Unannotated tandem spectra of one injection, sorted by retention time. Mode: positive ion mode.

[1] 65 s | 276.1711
276.174 100%; 260.151 15%; 259.145 68%; 231.148 13%; 191.117 6%; 187.150 6%; 186.130 7%; 176.094 7%; 175.121 8%; 175.086 31%; 158.092 12%; 156.078 9%; 144.081 11%; 136.077 13%; 130.087 6%; 130.062 9%; 129.103 29%; 123.082 7%; 120.081 49%; 119.050 8%; 118.064 6%; 116.071 6%; 113.035 6%; 110.072 27%; 91.056 20%; 86.096 14%; 84.082 40%; 84.044 6%

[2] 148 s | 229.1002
229.099 65%; 214.087 3%; 184.095 8%; 183.092 61%; 182.092 7%; 181.098 100%; 168.082 4%; 158.097 12%; 157.089 3%; 153.104 3%; 143.073 5%; 142.066 4%; 130.065 4%; 129.107 4%; 126.075 2%; 125.071 16%; 118.064 3%; 115.055 6%; 86.098 7%; 84.081 3%; 84.045 3%

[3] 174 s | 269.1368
269.138 100%; 256.131 4%; 251.176 2%; 251.134 2%; 237.094 2%; 226.112 2%; 225.106 2%; 206.043 2%; 195.141 1%; 180.096 2%; 179.151 1%; 178.144 2%; 171.096 2%; 171.026 2%; 159.124 1%; 155.063 2%; 154.156 3%; 149.110 2%; 146.087 3%; 144.099 1%; 136.063 2%; 133.109 2%; 132.055 1%; 130.064 2%; 124.023 2%; 123.093 2%; 120.081 2%; 86.097 2%

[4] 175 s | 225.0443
225.044 100%; 216.032 2%; 212.945 2%; 210.992 6%; 209.122 2%; 209.011 21%; 208.034 11%; 207.032 34%; 198.974 2%; 192.999 6%; 192.000 3%; 191.040 2%; 191.001 18%; 183.092 3%; 180.066 2%; 179.122 2%; 171.011 2%; 170.107 2%; 165.988 2%; 163.089 2%; 162.970 5%; 152.998 2%; 152.027 2%; 144.076 2%; 137.027 2%; 133.102 2%; 110.070 2%; 94.031 2%

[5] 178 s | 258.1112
258.113 100%; 229.136 5%; 229.105 9%; 228.102 10%; 225.127 5%; 221.155 11%; 211.101 7%; 210.095 8%; 207.067 5%; 204.148 4%; 204.063 4%; 203.082 5%; 182.095 9%; 180.083 5%; 178.980 9%; 176.106 5%; 170.081 7%; 168.079 6%; 166.096 5%; 165.066 9%; 163.085 5%; 147.083 6%; 146.062 4%; 137.064 4%; 131.047 5%; 120.082 6%; 109.100 7%; 99.065 5%

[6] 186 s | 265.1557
265.158 100%; 247.149 22%; 241.078 10%; 231.138 7%; 221.166 6%; 220.155 15%; 219.152 60%; 211.066 5%; 205.095 5%; 202.056 7%; 193.084 5%; 193.062 5%; 184.954 5%; 176.089 6%; 167.019 5%; 163.087 4%; 158.911 5%; 151.089 35%; 143.083 6%; 139.076 7%; 139.008 4%; 136.073 6%; 127.042 4%; 123.054 7%; 121.104 5%; 118.006 6%; 99.992 5%; 87.046 5%

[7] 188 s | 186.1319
186.134 14%; 183.052 18%; 181.128 59%; 177.968 14%; 174.022 15%; 168.146 13%; 164.120 15%; 163.116 100%; 157.015 16%; 149.094 10%; 146.104 14%; 145.107 78%; 143.969 11%; 128.097 13%; 127.094 36%; 125.066 12%; 121.100 14%; 118.064 14%; 117.067 12%; 110.057 16%; 106.025 20%; 100.968 14%; 99.061 15%; 97.992 13%; 95.977 13%; 84.962 15%; 81.069 13%; 75.025 29%

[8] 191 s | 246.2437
246.247 100%; 228.239 8%; 227.028 8%; 219.089 9%; 215.091 9%; 204.106 13%; 199.110 12%; 187.129 9%; 175.006 9%; 168.176 10%; 156.082 12%; 145.059 9%; 141.125 9%; 139.113 8%; 137.095 9%; 135.080 9%; 125.096 9%; 115.075 10%; 113.058 11%; 109.102 10%; 105.069 9%; 105.037 9%; 103.055 9%; 102.091 15%; 99.082 11%; 97.063 9%; 93.072 18%; 84.049 8%

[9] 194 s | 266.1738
266.176 100%; 244.104 13%; 244.066 16%; 226.046 12%; 220.082 11%; 209.023 10%; 200.098 10%; 195.094 9%; 193.087 12%; 186.046 10%; 175.034 10%; 171.986 10%; 170.015 13%; 169.095 15%; 158.095 10%; 153.056 10%; 151.073 11%; 143.074 16%; 143.053 10%; 142.014 10%; 139.007 10%; 137.063 23%; 136.064 22%; 123.080 10%; 109.068 10%; 98.979 11%; 95.085 13%; 79.056 13%

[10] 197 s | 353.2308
353.231 100%; 351.216 25%; 334.158 3%; 317.002 4%; 308.106 4%; 307.075 5%; 303.107 4%; 295.095 4%; 281.095 3%; 280.037 4%; 245.132 3%; 243.087 3%; 242.113 5%; 223.089 4%; 221.149 3%; 213.167 4%; 201.005 3%; 186.037 4%; 181.028 4%; 159.086 4%; 158.039 4%; 155.110 4%; 155.053 4%; 139.007 4%; 133.084 4%; 120.084 4%; 111.082 4%; 110.062 3%

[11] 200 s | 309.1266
309.124 100%; 307.156 32%; 275.192 16%; 266.978 13%; 262.100 15%; 249.111 24%; 237.127 24%; 210.117 18%; 209.096 18%; 195.083 13%; 192.946 17%; 191.116 15%; 191.083 14%; 191.013 13%; 190.081 15%; 180.081 24%; 179.070 13%; 168.999 13%; 168.080 13%; 156.077 13%; 144.081 19%; 139.075 13%; 131.970 14%; 123.089 15%; 120.082 13%; 107.006 16%; 99.089 19%; 85.028 13%

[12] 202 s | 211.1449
211.147 100%; 196.087 8%; 195.129 9%; 190.014 8%; 175.155 8%; 173.011 9%; 171.038 7%; 169.079 11%; 169.025 8%; 159.036 7%; 159.014 8%; 154.077 17%; 153.090 9%; 148.072 11%; 141.067 8%; 140.984 8%; 137.103 11%; 126.046 9%; 123.014 9%; 121.108 20%; 119.089 8%; 109.099 7%; 109.065 7%; 99.962 8%; 98.062 11%; 84.959 18%; 84.079 9%; 81.034 8%

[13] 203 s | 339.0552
339.056 100%; 337.197 33%; 337.136 14%; 321.118 10%; 306.161 12%; 289.128 14%; 229.089 11%; 224.105 10%; 210.140 11%; 204.070 12%; 201.055 10%; 188.970 10%; 186.992 14%; 185.017 10%; 182.156 10%; 179.102 22%; 144.042 11%; 139.056 14%; 138.090 11%; 137.058 30%; 132.107 13%; 130.064 10%; 130.045 11%; 123.085 10%; 123.034 12%; 102.091 17%; 95.087 10%; 84.084 11%

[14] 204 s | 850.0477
850.046 4%; 847.862 5%; 808.999 26%; 808.002 100%; 695.986 5%; 676.996 4%; 675.977 7%; 675.932 4%; 658.976 4%; 655.966 5%; 617.733 4%; 542.231 4%; 457.214 4%; 432.663 4%; 413.226 5%; 391.929 4%; 371.988 4%; 299.929 8%; 275.077 4%; 257.936 4%; 250.096 7%; 244.926 4%; 231.052 4%; 228.913 11%; 227.926 12%; 211.093 4%; 175.988 4%; 155.076 5%

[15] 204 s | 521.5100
519.266 38%; 507.498 84%; 502.104 19%; 498.997 92%; 498.491 100%; 497.489 21%; 479.169 24%; 478.250 25%; 451.489 39%; 448.809 23%; 442.984 48%; 442.490 57%; 395.994 29%; 395.481 75%; 340.116 23%; 337.679 24%; 328.125 19%; 268.919 21%; 264.145 19%; 264.042 20%; 263.087 23%; 252.087 20%; 240.960 27%; 216.762 19%; 212.988 22%; 201.124 25%; 176.001 19%; 137.060 19%

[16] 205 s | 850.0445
850.048 21%; 810.026 4%; 809.004 22%; 808.001 100%; 757.331 6%; 695.998 4%; 675.996 15%; 675.936 4%; 596.504 5%; 544.260 5%; 543.958 4%; 459.214 4%; 451.949 10%; 431.943 8%; 397.194 4%; 372.021 4%; 339.964 4%; 319.933 6%; 308.008 4%; 248.917 14%; 247.935 9%; 243.050 4%; 235.060 4%; 232.922 5%; 228.906 5%; 175.993 7%; 165.944 4%; 155.071 5%

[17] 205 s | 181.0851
181.088 100%; 171.090 10%; 165.124 17%; 165.100 19%; 164.070 19%; 159.971 26%; 152.114 20%; 150.973 13%; 141.959 12%; 130.045 12%; 123.949 5%; 123.079 23%; 123.040 32%; 120.946 14%; 120.080 18%; 115.958 11%; 110.120 14%; 106.951 16%; 101.950 15%; 97.965 13%; 97.100 14%; 96.045 23%; 90.952 24%; 87.026 19%; 85.098 17%; 85.078 11%; 84.080 17%

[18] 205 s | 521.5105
510.497 13%; 508.003 17%; 507.500 31%; 500.235 12%; 498.494 100%; 451.993 23%; 451.489 38%; 451.239 12%; 442.493 27%; 426.689 12%; 378.138 14%; 363.195 15%; 358.947 12%; 356.072 11%; 345.714 14%; 335.029 15%; 281.140 18%; 263.105 14%; 247.931 18%; 233.117 12%; 228.103 13%; 227.060 13%; 213.981 13%; 156.106 11%; 139.006 19%; 136.077 20%; 123.042 15%; 102.053 11%

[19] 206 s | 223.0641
219.101 20%; 217.114 24%; 217.076 20%; 209.015 44%; 207.034 76%; 202.096 20%; 201.094 23%; 199.029 19%; 196.133 80%; 191.001 100%; 189.019 17%; 187.153 17%; 178.121 67%; 172.010 20%; 166.046 19%; 162.970 33%; 150.134 19%; 145.052 22%; 135.081 22%; 131.092 18%; 131.073 22%; 125.029 23%; 123.075 17%; 120.995 20%; 118.042 17%; 113.965 20%; 94.065 36%; 81.074 22%

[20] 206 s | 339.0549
339.056 100%; 337.188 6%; 337.172 6%; 337.103 9%; 310.141 5%; 284.985 5%; 280.128 5%; 269.046 7%; 253.070 7%; 251.938 5%; 244.018 5%; 221.200 6%; 209.080 16%; 206.075 6%; 204.996 5%; 202.028 5%; 201.128 5%; 196.028 6%; 195.128 6%; 188.071 5%; 169.076 22%; 153.100 7%; 153.067 8%; 149.071 6%; 146.055 5%; 145.049 7%; 130.068 6%; 108.055 5%

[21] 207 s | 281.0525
281.056 100%; 279.156 31%; 279.121 51%; 270.003 18%; 267.997 37%; 266.996 83%; 265.018 19%; 264.090 20%; 261.070 20%; 257.095 27%; 248.989 87%; 227.963 20%; 227.025 18%; 225.049 40%; 221.068 18%; 209.020 48%; 205.072 19%; 191.002 51%; 190.101 21%; 179.004 30%; 178.970 23%; 177.069 19%; 169.073 18%; 165.097 28%; 153.074 27%; 135.123 22%; 123.081 20%; 85.084 20%

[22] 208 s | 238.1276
238.127 100%; 220.118 4%; 216.005 3%; 207.065 4%; 204.086 4%; 197.133 4%; 197.046 3%; 195.063 3%; 194.097 3%; 182.087 4%; 181.089 3%; 180.085 3%; 180.059 3%; 179.114 3%; 177.090 3%; 176.096 4%; 171.036 3%; 166.069 7%; 154.989 4%; 141.052 3%; 133.100 3%; 123.082 7%; 118.062 3%; 108.998 3%; 105.033 4%; 103.053 3%; 96.091 3%; 84.081 3%

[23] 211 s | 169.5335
167.031 100%; 165.979 7%; 161.055 7%; 159.027 20%; 158.026 91%; 157.010 5%; 153.094 4%; 151.165 6%; 150.973 4%; 149.043 7%; 149.020 24%; 141.089 5%; 140.012 11%; 133.013 5%; 132.963 6%; 130.983 11%; 128.144 6%; 118.998 7%; 114.952 14%; 113.062 6%; 111.043 8%; 109.064 19%; 86.953 4%; 75.026 6%

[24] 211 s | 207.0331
207.034 100%; 196.977 4%; 194.997 3%; 192.998 5%; 192.003 15%; 191.002 85%; 189.023 8%; 180.980 5%; 178.966 6%; 176.986 3%; 175.977 3%; 169.039 2%; 164.987 6%; 163.972 2%; 162.970 6%; 160.954 3%; 151.025 9%; 137.010 4%; 134.014 2%; 133.014 10%; 118.999 7%; 115.005 3%

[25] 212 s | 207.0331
207.034 100%; 196.976 5%; 194.997 3%; 192.999 6%; 192.003 17%; 191.002 88%; 189.023 8%; 188.985 2%; 180.982 4%; 178.965 8%; 176.986 3%; 175.977 2%; 169.035 3%; 164.986 7%; 162.970 8%; 160.954 5%; 151.025 8%; 137.010 4%; 133.014 7%; 118.998 10%; 115.003 3%

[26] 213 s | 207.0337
207.034 100%; 197.976 3%; 196.975 4%; 192.996 8%; 192.000 6%; 191.048 2%; 191.002 95%; 189.023 6%; 185.098 3%; 180.981 4%; 178.966 9%; 176.989 5%; 175.979 3%; 169.035 3%; 164.984 5%; 163.968 2%; 162.973 5%; 161.956 3%; 158.026 2%; 153.021 3%; 151.026 7%; 145.048 2%; 137.009 3%; 133.013 13%; 125.986 2%; 119.039 2%; 118.999 8%; 115.005 3%

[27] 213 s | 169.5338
168.022 10%; 167.031 61%; 159.025 21%; 158.026 100%; 156.074 5%; 152.968 12%; 149.018 8%; 148.996 20%; 144.050 7%; 143.002 5%; 140.017 13%; 133.016 12%; 130.990 7%; 127.081 7%; 125.096 5%; 125.066 8%; 123.112 5%; 123.098 5%; 123.080 9%; 114.951 8%; 111.079 4%; 110.057 7%; 109.070 7%; 106.982 5%; 97.068 5%; 93.036 10%; 86.956 11%; 75.026 13%

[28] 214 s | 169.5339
168.030 9%; 167.032 100%; 164.023 3%; 160.066 5%; 159.024 11%; 158.026 85%; 152.025 9%; 151.087 5%; 151.023 10%; 150.021 4%; 149.047 10%; 149.019 31%; 145.058 4%; 140.020 7%; 135.009 4%; 134.065 4%; 132.040 5%; 130.984 7%; 128.109 4%; 123.082 8%; 122.075 4%; 116.007 4%; 114.954 5%; 111.080 5%; 109.068 10%; 98.063 3%; 83.085 4%; 75.027 11%

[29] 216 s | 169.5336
167.032 97%; 166.929 4%; 166.017 7%; 163.986 4%; 159.022 13%; 158.026 100%; 151.031 7%; 150.017 5%; 149.043 10%; 148.956 5%; 141.102 5%; 141.006 5%; 140.017 6%; 132.962 4%; 131.977 5%; 128.028 5%; 124.089 5%; 123.082 7%; 114.950 5%; 111.087 7%; 111.050 4%; 109.063 14%; 95.088 9%; 95.052 5%; 86.958 4%; 85.028 4%; 75.025 7%

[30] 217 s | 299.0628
299.062 39%; 286.014 58%; 285.012 100%; 278.974 13%; 270.975 13%; 269.979 12%; 268.978 92%; 267.000 56%; 256.943 11%; 250.968 28%; 240.950 15%; 230.986 16%; 225.020 17%; 223.070 15%; 222.935 17%; 214.988 14%; 207.035 33%; 193.979 11%; 192.981 29%; 191.002 16%; 190.959 11%; 188.070 24%; 181.095 12%; 178.965 52%; 159.108 11%; 145.022 11%; 114.953 28%; 85.031 11%

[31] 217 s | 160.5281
159.023 30%; 158.026 100%; 151.029 9%; 150.049 7%; 149.021 15%; 148.955 3%; 145.045 5%; 140.016 6%; 135.015 9%; 133.020 7%; 130.979 8%; 115.979 8%; 115.001 7%; 114.951 18%; 114.931 7%; 114.095 6%; 105.035 5%; 102.967 9%; 75.025 21%

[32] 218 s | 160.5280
159.023 14%; 158.114 6%; 158.026 100%; 153.003 9%; 150.978 7%; 150.043 6%; 149.048 6%; 149.019 7%; 146.058 7%; 142.007 6%; 140.013 17%; 133.012 16%; 132.960 10%; 132.027 8%; 130.985 14%; 129.053 11%; 117.066 6%; 116.955 7%; 116.004 7%; 115.958 11%; 114.954 29%; 112.943 8%; 101.061 6%; 77.023 9%; 75.027 30%; 75.000 6%

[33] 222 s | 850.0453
850.049 6%; 842.010 5%; 809.001 17%; 808.000 100%; 737.708 6%; 676.089 4%; 675.970 4%; 675.940 5%; 636.215 4%; 563.972 4%; 503.954 5%; 391.219 4%; 378.017 4%; 370.126 4%; 329.973 4%; 317.940 4%; 304.061 4%; 297.032 4%; 292.060 4%; 261.980 5%; 245.946 5%; 236.960 7%; 227.926 15%; 225.934 4%; 197.083 4%; 181.076 4%; 139.007 7%; 137.995 4%

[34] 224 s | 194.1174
194.116 100%; 166.152 11%; 163.064 11%; 161.010 11%; 154.101 10%; 152.993 17%; 151.081 13%; 151.045 9%; 147.119 11%; 143.038 18%; 137.139 20%; 137.056 27%; 136.050 13%; 135.043 33%; 129.067 9%; 123.039 14%; 107.051 24%; 92.048 10%; 83.071 15%; 78.069 13%

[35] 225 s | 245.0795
245.080 100%; 212.087 6%; 203.080 6%; 193.119 5%; 188.049 8%; 176.967 11%; 172.104 8%; 169.034 6%; 162.028 12%; 121.068 9%; 120.079 8%; 113.058 12%; 111.039 20%; 97.063 12%

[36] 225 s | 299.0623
299.067 11%; 297.203 10%; 297.137 12%; 287.010 17%; 286.012 27%; 285.010 100%; 284.975 9%; 284.034 9%; 283.059 9%; 281.041 13%; 279.225 10%; 278.973 9%; 270.978 8%; 269.980 19%; 268.979 47%; 268.003 10%; 266.999 31%; 250.975 16%; 241.047 8%; 240.949 11%; 229.000 15%; 225.046 13%; 223.988 9%; 206.997 9%; 191.004 17%; 178.969 9%; 139.006 11%; 123.087 8%

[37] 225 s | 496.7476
496.743 4%; 487.232 4%; 486.749 5%; 486.244 16%; 485.742 51%; 485.241 100%; 476.745 11%; 476.238 21%; 451.087 5%; 412.714 3%; 412.211 11%; 404.203 4%; 265.057 4%; 243.017 4%; 231.020 6%; 189.164 3%; 185.014 5%; 170.997 9%; 157.017 4%; 152.988 4%; 139.007 4%; 131.085 3%; 129.053 6%; 119.088 4%; 110.976 16%; 105.070 4%; 98.977 5%; 85.028 9%

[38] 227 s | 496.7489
486.754 22%; 486.246 18%; 485.750 70%; 485.241 100%; 477.236 18%; 476.739 25%; 476.228 26%; 412.207 19%; 407.194 22%; 315.048 23%; 285.074 20%; 271.112 22%; 270.149 27%; 264.158 16%; 261.087 19%; 223.065 19%; 209.084 30%; 209.007 16%; 199.985 17%; 151.077 17%; 149.136 17%; 148.992 18%; 134.105 20%; 131.092 22%; 128.897 17%; 124.991 30%; 123.041 37%; 86.099 17%

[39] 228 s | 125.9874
115.970 6%; 115.942 7%; 102.968 9%; 97.062 5%; 85.963 7%; 84.960 100%; 81.033 4%

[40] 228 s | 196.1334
196.136 100%; 193.082 12%; 193.031 13%; 179.035 19%; 172.994 20%; 172.980 19%; 154.086 12%; 153.129 15%; 153.094 18%; 148.083 13%; 142.972 12%; 138.041 18%; 137.101 17%; 136.958 16%; 136.044 14%; 135.040 20%; 125.041 13%; 124.112 19%; 123.080 14%; 123.041 12%; 122.098 17%; 121.100 15%; 119.037 16%; 116.930 13%; 115.957 12%; 108.083 12%; 94.067 11%; 80.963 12%

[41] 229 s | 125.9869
113.060 7%; 104.967 9%; 84.959 100%

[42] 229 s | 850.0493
850.048 5%; 812.419 5%; 809.013 23%; 808.890 4%; 808.003 100%; 675.983 15%; 656.273 4%; 655.976 9%; 598.356 4%; 597.981 4%; 595.251 4%; 523.977 5%; 510.426 4%; 451.944 8%; 445.987 5%; 297.078 4%; 250.915 6%; 248.916 10%; 245.941 9%; 227.928 11%; 223.096 5%; 210.922 4%; 208.918 5%; 203.128 5%; 189.904 4%; 175.987 4%; 131.083 4%; 91.042 5%

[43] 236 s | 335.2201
335.221 100%; 333.238 6%; 313.190 4%; 305.136 4%; 303.126 6%; 276.130 4%; 268.127 5%; 265.114 4%; 264.944 3%; 264.164 5%; 260.030 4%; 251.126 5%; 245.084 5%; 243.136 7%; 233.115 6%; 221.115 5%; 185.135 5%; 167.030 6%; 158.082 4%; 157.016 3%; 143.095 6%; 125.020 5%; 124.998 6%; 123.116 5%; 121.995 4%; 112.989 5%; 98.095 5%; 84.081 5%

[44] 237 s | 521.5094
507.495 29%; 498.489 100%; 452.490 22%; 452.228 23%; 442.490 37%; 424.841 18%; 406.107 22%; 401.943 24%; 395.473 24%; 377.136 30%; 371.110 21%; 303.195 19%; 291.128 19%; 290.064 18%; 282.916 20%; 280.192 18%; 263.127 19%; 244.029 19%; 225.067 19%; 212.912 27%; 211.081 20%; 208.037 21%; 182.038 25%; 171.105 20%; 168.861 19%; 147.119 19%; 139.008 44%; 99.080 20%

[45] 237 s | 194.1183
194.120 100%; 178.119 13%; 177.165 17%; 175.109 11%; 174.963 10%; 172.986 8%; 166.088 12%; 165.056 11%; 162.010 9%; 157.077 3%; 154.964 8%; 152.077 13%; 151.076 10%; 151.053 12%; 149.024 8%; 145.925 9%; 145.022 8%; 143.056 12%; 139.025 14%; 137.055 7%; 135.041 19%; 133.098 9%; 123.038 13%; 118.970 17%; 102.039 13%; 97.059 12%; 96.079 10%; 95.087 15%

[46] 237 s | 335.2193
335.222 100%; 333.325 9%; 333.200 18%; 333.179 17%; 333.118 12%; 331.119 10%; 318.216 12%; 311.214 9%; 292.948 10%; 290.148 10%; 289.073 10%; 283.033 15%; 277.142 10%; 275.096 11%; 232.090 12%; 231.134 10%; 230.041 9%; 215.066 14%; 214.951 9%; 193.099 10%; 191.022 15%; 189.068 11%; 181.012 14%; 130.065 13%; 125.018 9%; 113.035 13%; 85.064 12%; 84.082 24%

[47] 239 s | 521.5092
507.995 34%; 507.497 27%; 498.983 31%; 498.494 62%; 497.136 13%; 480.483 24%; 472.948 12%; 454.742 15%; 451.497 33%; 442.982 20%; 442.485 100%; 424.930 16%; 395.488 13%; 367.041 13%; 318.114 17%; 309.127 13%; 276.059 12%; 262.989 15%; 257.112 16%; 235.147 14%; 198.077 15%; 193.172 14%; 157.016 21%; 143.097 12%; 130.985 12%; 124.084 19%; 122.074 16%; 104.063 15%

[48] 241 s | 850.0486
850.037 7%; 810.020 4%; 809.014 15%; 808.004 100%; 675.977 15%; 604.308 4%; 593.153 4%; 563.236 4%; 543.965 6%; 370.975 4%; 359.099 4%; 352.941 4%; 319.932 12%; 305.026 4%; 267.125 4%; 247.929 4%; 245.938 13%; 244.890 5%; 228.911 5%; 227.963 5%; 227.921 11%; 225.931 4%; 215.972 4%; 213.089 4%; 198.915 4%; 194.022 4%; 192.004 4%; 123.087 4%

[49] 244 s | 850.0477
850.048 24%; 809.003 17%; 808.001 100%; 675.980 12%; 655.971 6%; 627.979 5%; 563.974 5%; 553.453 5%; 523.963 7%; 451.947 10%; 437.239 5%; 340.025 6%; 334.022 5%; 324.089 5%; 292.923 7%; 266.924 6%; 250.005 5%; 246.922 9%; 245.940 5%; 232.915 7%; 228.917 5%; 227.924 12%; 213.110 5%; 207.957 5%; 188.040 5%; 154.999 5%; 116.077 5%; 85.024 5%

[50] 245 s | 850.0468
850.051 28%; 817.856 7%; 810.002 13%; 808.992 16%; 807.998 100%; 695.972 9%; 675.989 18%; 655.976 13%; 654.470 8%; 583.975 7%; 563.962 9%; 543.962 10%; 477.831 8%; 474.694 8%; 471.959 7%; 462.398 7%; 451.959 11%; 432.934 9%; 319.935 10%; 245.934 7%; 243.943 8%; 229.921 10%; 228.913 13%; 225.933 9%; 222.959 7%; 212.916 14%; 175.997 8%; 154.999 10%

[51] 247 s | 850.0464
850.054 15%; 810.014 6%; 809.003 21%; 808.007 100%; 675.981 11%; 619.241 5%; 583.969 5%; 563.970 13%; 526.865 5%; 519.130 5%; 505.134 6%; 451.944 7%; 443.662 5%; 415.974 5%; 374.113 5%; 314.935 5%; 297.929 6%; 295.986 5%; 292.126 5%; 261.983 5%; 248.918 5%; 234.972 5%; 227.928 7%; 225.930 8%; 212.914 11%; 197.079 5%; 173.057 5%; 157.091 5%

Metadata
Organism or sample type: Eggerthella lenta
Instrument: maXis
Preparation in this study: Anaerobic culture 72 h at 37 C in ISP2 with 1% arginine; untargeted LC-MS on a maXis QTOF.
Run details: time: 72 h; strain: 1356FAA; setting: anaerobic, 37 C; medium: ISP2 with 1% arginine; method: maXis
Project: UCSF E lenta cultures of 30 isolates
Keywords: culture
Accession: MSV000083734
